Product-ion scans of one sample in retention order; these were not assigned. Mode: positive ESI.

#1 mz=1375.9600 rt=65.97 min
x: [1358.4067,1357.6429,736.4843,672.6947,1173.1398,1318.2526,549.7365,1023.9374,750.8665,1360.4937]
relInt: [100,67,38,29,29,28,27,23,19,17]

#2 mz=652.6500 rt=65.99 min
x: [634.9033,606.8381,635.9028,634.0583,589.8637,616.9161,370.4431,300.3623]
relInt: [100,31,17,14,9,7,6,5]

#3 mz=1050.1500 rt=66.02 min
x: [525.5802,524.5764,526.5836]
relInt: [100,51,48]

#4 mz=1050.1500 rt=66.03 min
x: [525.8064,524.8624,526.7504]
relInt: [100,67,37]

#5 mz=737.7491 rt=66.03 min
x: [719.8983,702.8809,650.8877,720.9860,681.7889,679.9150,632.9431,707.7908,705.8123,604.4504]
relInt: [100,58,46,40,38,12,12,11,11,11]

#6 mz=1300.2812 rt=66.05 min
x: [1282.4796,1227.3268,697.9064,1283.5553,1240.6774,1201.1652,959.8925,1188.4402,1164.0825,1264.3835]
relInt: [100,51,48,47,42,41,29,28,28,26]

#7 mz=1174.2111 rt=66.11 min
x: [651.0250,1156.3282,1142.6564,1114.5524,613.5865,1013.0963]
relInt: [100,21,12,5,5,5]

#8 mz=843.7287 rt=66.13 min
x: [184.2011,825.9908,658.8690,682.0201]
relInt: [100,37,14,6]

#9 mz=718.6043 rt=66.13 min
x: [184.0732,524.5759,577.5197]
relInt: [100,57,10]

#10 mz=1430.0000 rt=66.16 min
x: [852.8313,851.8956,853.7554,854.9432,579.7775,575.8532,850.7896,1368.9440,578.8151,786.0906]
relInt: [100,88,78,70,39,37,36,35,26,23]

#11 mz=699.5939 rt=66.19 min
x: [429.5039,681.8589,375.4324,681.2065]
relInt: [100,50,16,6]

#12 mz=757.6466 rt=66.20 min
x: [739.9299,699.8904,739.0101,184.2053,722.1620,364.4184,700.7783,740.8734,390.4712,392.4627]
relInt: [100,98,21,14,12,10,10,9,9,7]

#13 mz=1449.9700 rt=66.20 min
x: [875.7588,849.7247,601.8059,575.7388,877.7974,847.7451,573.7095,603.8120,875.0790,876.6235]
relInt: [100,96,39,35,21,19,8,8,7,6]

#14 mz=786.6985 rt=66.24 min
x: [184.1252,768.8884,364.3339,392.4098,699.8269,768.0178,601.6984,769.8336,645.8369,728.8776]
relInt: [100,35,32,32,32,11,7,6,5,4]

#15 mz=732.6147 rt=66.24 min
x: [184.0733,120.9955,102.9849,193.0163]
relInt: [100,69,18,13]

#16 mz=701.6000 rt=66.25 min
x: [430.4810,682.8076,431.5031,683.8146,429.4611,358.4429,357.4099,359.4326,376.4402,375.4592]
relInt: [100,92,69,69,59,50,39,28,15,11]

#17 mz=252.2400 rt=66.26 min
x: [180.1961,153.1565,138.1337,140.1583,195.2366,180.8435,155.1859]
relInt: [100,24,20,18,9,8,5]

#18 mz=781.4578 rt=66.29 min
x: [764.3589,340.1541,406.9080,762.7705,390.4536,721.7531]
relInt: [100,41,20,11,5,5]

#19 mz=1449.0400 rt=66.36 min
x: [873.8610,876.8562,847.8173,874.8297,872.7188,848.9066,875.8412,599.7255,850.7057,854.6974]
relInt: [100,100,73,68,57,50,48,43,31,28]

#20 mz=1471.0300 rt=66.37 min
x: [897.8911,869.9044,877.7612,895.7842,1453.6532,876.8898,898.7399,854.9388,1188.0446,1216.2069]
relInt: [100,71,70,48,48,40,35,33,31,30]

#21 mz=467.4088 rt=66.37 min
x: [183.2288,450.6942,109.1073,123.1352,448.7577,459.0805,155.1766,431.7312,296.7052,212.1233]
relInt: [100,47,30,27,18,14,12,9,7,6]

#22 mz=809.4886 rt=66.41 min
x: [750.7914,792.0886,711.9120,753.8206,749.9805,791.0640,766.9352,765.9812,751.9323,684.8877]
relInt: [100,72,45,37,27,22,22,19,16,15]

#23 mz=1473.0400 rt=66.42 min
x: [871.7773,897.8268,853.6819,879.7854,872.6768,880.7234,898.8204,869.7202,854.7582,851.7789]
relInt: [100,86,65,56,50,50,46,32,32,26]

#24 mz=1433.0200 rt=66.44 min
x: [1416.1057,871.7942,1414.9241,575.7842,1229.7727,914.9657,850.2147,1247.4763,876.7162,1381.9132]
relInt: [100,55,49,49,47,44,41,39,38,37]

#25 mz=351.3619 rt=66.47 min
x: [233.2466,234.2895,282.2771,155.1533,184.1133,139.1730,219.2259,185.2077,137.0384,277.2647]
relInt: [100,94,76,59,57,56,52,45,35,34]

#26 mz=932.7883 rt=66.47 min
x: [184.0731,95.0855,603.5298,109.1016]
relInt: [100,5,5,4]

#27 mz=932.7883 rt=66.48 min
x: [882.0237,898.0549,915.1213,603.7632,615.6924,880.0122,869.9720,577.7379,916.0720,899.0955]
relInt: [100,54,31,23,18,17,13,12,10,8]

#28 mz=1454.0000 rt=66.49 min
x: [851.7059,877.7725,878.8218,879.7277,850.7970,876.8733,849.7350,852.7325,603.6931,577.7651]
relInt: [100,92,73,71,67,60,47,46,43,34]

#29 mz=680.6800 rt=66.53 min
x: [662.6684,661.6682,285.2983,284.2947,267.2878,266.2838,328.3206,329.3244,368.3886,311.3141]
relInt: [100,37,16,14,8,8,7,7,5,5]

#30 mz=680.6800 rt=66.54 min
x: [661.9376,662.8719,663.6177]
relInt: [100,74,4]

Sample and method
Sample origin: Homo sapiens
Mass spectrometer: LTQ Orbitrap Velos
Study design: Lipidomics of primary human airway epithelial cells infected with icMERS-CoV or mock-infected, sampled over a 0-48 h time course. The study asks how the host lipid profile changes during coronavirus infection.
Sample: time: 24 h; material: primary human airway epithelial cells; treatment: mock infection; method: lipidomics LC-MS/MS positive mode, HSS T3 column, LTQ Orbitrap Velos
Project: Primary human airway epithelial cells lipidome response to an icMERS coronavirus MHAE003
